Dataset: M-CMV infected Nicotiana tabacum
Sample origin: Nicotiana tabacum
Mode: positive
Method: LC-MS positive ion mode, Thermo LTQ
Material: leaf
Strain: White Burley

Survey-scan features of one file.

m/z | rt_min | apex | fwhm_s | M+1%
232.0 | 1.83 | 1.4e4 | 7 | -
374.2 | 1.84 | 6.9e4 | 2 | 25
201.0 | 1.84 | 4.2e4 | 2 | -
759.6 | 1.84 | 1.3e4 | 2 | -
645.6 | 1.85 | 4.0e4 | 2 | 27
391.1 | 1.85 | 3.0e4 | 6 | -
202.0 | 1.85 | 2.9e4 | 11 | -
821.7 | 1.85 | 2.8e4 | 3 | 40
325.0 | 1.85 | 2.1e4 | 3 | -
464.3 | 1.85 | 1.8e4 | 3 | -
235.2 | 1.85 | 1.6e4 | 7 | -
223.1 | 1.85 | 1.6e4 | 8 | -
386.2 | 1.85 | 1.5e4 | 3 | -
411.0 | 1.85 | 1.4e4 | 3 | -
207.2 | 1.85 | 1.3e4 | 9 | -
82.3 | 1.85 | 1.3e4 | 6 | -
452.1 | 1.85 | 3.9e4 | 2 | -
536.3 | 1.85 | 1.4e4 | 2 | -
282.2 | 1.86 | 3.3e4 | 2 | -
364.0 | 1.87 | 4.8e4 | 2 | -
219.2 | 1.87 | 2.3e4 | 2 | -
298.2 | 1.88 | 5.8e4 | 2 | 19
303.4 | 1.88 | 3.1e4 | 3 | -
481.4 | 1.88 | 3.1e4 | 2 | 33
178.1 | 1.88 | 2.1e4 | 2 | -
257.1 | 1.89 | 3.2e4 | 2 | -
305.1 | 1.89 | 2.6e4 | 10 | -
457.5 | 1.89 | 1.8e4 | 2 | -
258.1 | 1.89 | 1.7e4 | 3 | -
367.1 | 1.89 | 1.6e4 | 4 | -
370.2 | 1.89 | 1.5e4 | 3 | -
521.3 | 1.89 | 1.4e4 | 2 | -
260.2 | 1.89 | 1.4e4 | 2 | -
365.1 | 1.89 | 1.4e4 | 6 | -
195.2 | 1.90 | 7.0e4 | 3 | -
452.1 | 1.90 | 4.6e4 | 2 | -
400.3 | 1.90 | 3.2e4 | 2 | -
451.3 | 1.90 | 3.1e4 | 3 | -
453.1 | 1.90 | 2.4e4 | 2 | 44
449.2 | 1.90 | 2.3e4 | 2 | -
